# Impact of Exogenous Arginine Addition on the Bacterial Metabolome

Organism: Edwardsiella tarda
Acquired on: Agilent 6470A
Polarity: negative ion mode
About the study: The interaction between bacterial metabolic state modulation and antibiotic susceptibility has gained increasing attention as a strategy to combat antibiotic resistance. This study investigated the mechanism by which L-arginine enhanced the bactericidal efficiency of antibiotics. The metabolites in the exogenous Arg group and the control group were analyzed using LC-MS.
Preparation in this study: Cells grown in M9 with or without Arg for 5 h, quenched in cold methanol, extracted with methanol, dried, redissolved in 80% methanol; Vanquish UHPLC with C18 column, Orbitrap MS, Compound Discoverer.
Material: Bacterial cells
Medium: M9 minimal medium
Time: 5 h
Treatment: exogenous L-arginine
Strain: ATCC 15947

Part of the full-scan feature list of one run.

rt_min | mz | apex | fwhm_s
11.07 | 318.952 | 9.2e5 | 58
11.07 | 541.270 | 7.6e5 | 10
11.07 | 499.782 | 5.8e5 | 23
11.07 | 398.886 | 3.3e5 | 54
11.07 | 658.890 | 3.2e5 | 63
11.08 | 118.925 | 1.3e6 | 19
11.09 | 630.886 | 7.4e5 | 46
11.09 | 454.926 | 6.2e5 | 59
11.10 | 792.861 | 2.0e6 | 50
11.10 | 510.881 | 1.7e6 | 53
11.10 | 470.880 | 1.4e6 | 47
11.10 | 113.007 | 1.2e6 | 6
11.10 | 646.856 | 9.4e5 | 49
11.10 | 130.971 | 6.9e5 | 6
11.10 | 986.559 | 6.3e5 | 43
11.10 | 714.844 | 6.2e5 | 36
11.10 | 599.529 | 4.6e5 | 14
11.10 | 996.825 | 4.5e5 | 40
11.10 | 782.832 | 3.6e5 | 29
11.10 | 472.758 | 3.3e5 | 11
11.10 | 546.834 | 3.3e5 | 32
11.10 | 644.282 | 3.2e5 | 61
11.10 | 401.925 | 3.2e5 | 47
11.11 | 585.242 | 1.1e6 | 10
11.11 | 494.910 | 9.4e5 | 50
11.11 | 170.943 | 9.2e5 | 55
11.11 | 562.898 | 8.3e5 | 49
11.11 | 386.939 | 7.9e5 | 54
11.11 | 522.914 | 5.7e5 | 51
11.11 | 403.894 | 3.9e5 | 32
11.12 | 758.867 | 5.0e5 | 27
11.12 | 536.884 | 4.0e5 | 53
11.12 | 604.871 | 3.9e5 | 52
11.13 | 314.938 | 4.2e5 | 53
11.13 | 648.855 | 3.4e5 | 40
11.15 | 115.896 | 1.0e6 | 6
11.15 | 281.248 | 9.2e5 | 13
11.15 | 274.885 | 5.0e5 | 46
11.15 | 316.965 | 3.3e5 | 49
11.16 | 721.218 | 4.0e5 | 11
11.17 | 653.230 | 7.0e5 | 11
11.17 | 333.937 | 4.1e5 | 49
11.17 | 172.940 | 3.8e5 | 59
11.18 | 332.922 | 4.7e5 | 61
11.18 | 468.897 | 4.2e5 | 69
11.19 | 238.931 | 2.6e6 | 55
11.19 | 374.906 | 2.4e6 | 55
11.19 | 578.869 | 1.3e6 | 52
11.19 | 426.923 | 1.1e6 | 54
11.19 | 538.868 | 1.0e6 | 46
11.19 | 637.589 | 8.2e5 | 16
11.19 | 698.873 | 5.2e5 | 47
11.20 | 402.893 | 2.2e6 | 49
11.20 | 442.893 | 1.8e6 | 54
11.20 | 453.926 | 1.5e6 | 56
11.20 | 985.555 | 1.0e6 | 42
11.20 | 723.536 | 9.0e5 | 15
11.20 | 606.856 | 7.6e5 | 33
11.20 | 250.964 | 7.3e5 | 58
11.20 | 444.891 | 5.8e5 | 49
11.20 | 674.843 | 5.5e5 | 24
11.20 | 252.903 | 5.0e5 | 36
11.20 | 999.571 | 3.2e5 | 33
11.21 | 118.925 | 1.3e6 | 6
11.21 | 115.897 | 8.4e5 | 8
11.21 | 181.975 | 7.8e5 | 62
11.21 | 410.860 | 6.5e5 | 43
11.21 | 316.958 | 5.8e5 | 68
11.21 | 199.931 | 5.5e5 | 54
11.21 | 382.925 | 3.6e5 | 49
11.21 | 295.264 | 3.4e5 | 7
11.22 | 308.916 | 1.2e6 | 52
11.22 | 342.872 | 7.1e5 | 42
11.23 | 188.902 | 3.7e5 | 39
11.24 | 1175.778 | 4.0e5 | 5
11.24 | 264.934 | 3.4e5 | 86
11.25 | 400.910 | 4.4e5 | 48
11.26 | 266.919 | 1.7e6 | 52
11.26 | 290.948 | 4.3e5 | 48
11.26 | 116.905 | 3.9e5 | 5
11.27 | 334.906 | 2.4e6 | 49
11.28 | 298.942 | 1.1e6 | 121
11.28 | 396.890 | 7.4e5 | 65
11.29 | 113.007 | 1.2e6 | 14
11.29 | 555.213 | 1.0e6 | 4
11.29 | 115.943 | 1.0e6 | 17
11.29 | 412.192 | 6.9e5 | 4
11.29 | 691.190 | 5.0e5 | 5
11.29 | 113.345 | 3.7e5 | 7
11.29 | 759.177 | 3.3e5 | 4
11.29 | 249.033 | 3.3e5 | 9
11.30 | 419.239 | 1.3e6 | 5
11.30 | 487.226 | 1.1e6 | 5
11.30 | 413.221 | 6.3e5 | 5
11.30 | 623.201 | 6.2e5 | 5
11.30 | 383.189 | 4.4e5 | 5
11.30 | 329.269 | 3.9e5 | 4
11.30 | 397.243 | 3.2e5 | 4
11.32 | 481.209 | 3.4e5 | 5
11.33 | 634.446 | 1.1e6 | 5
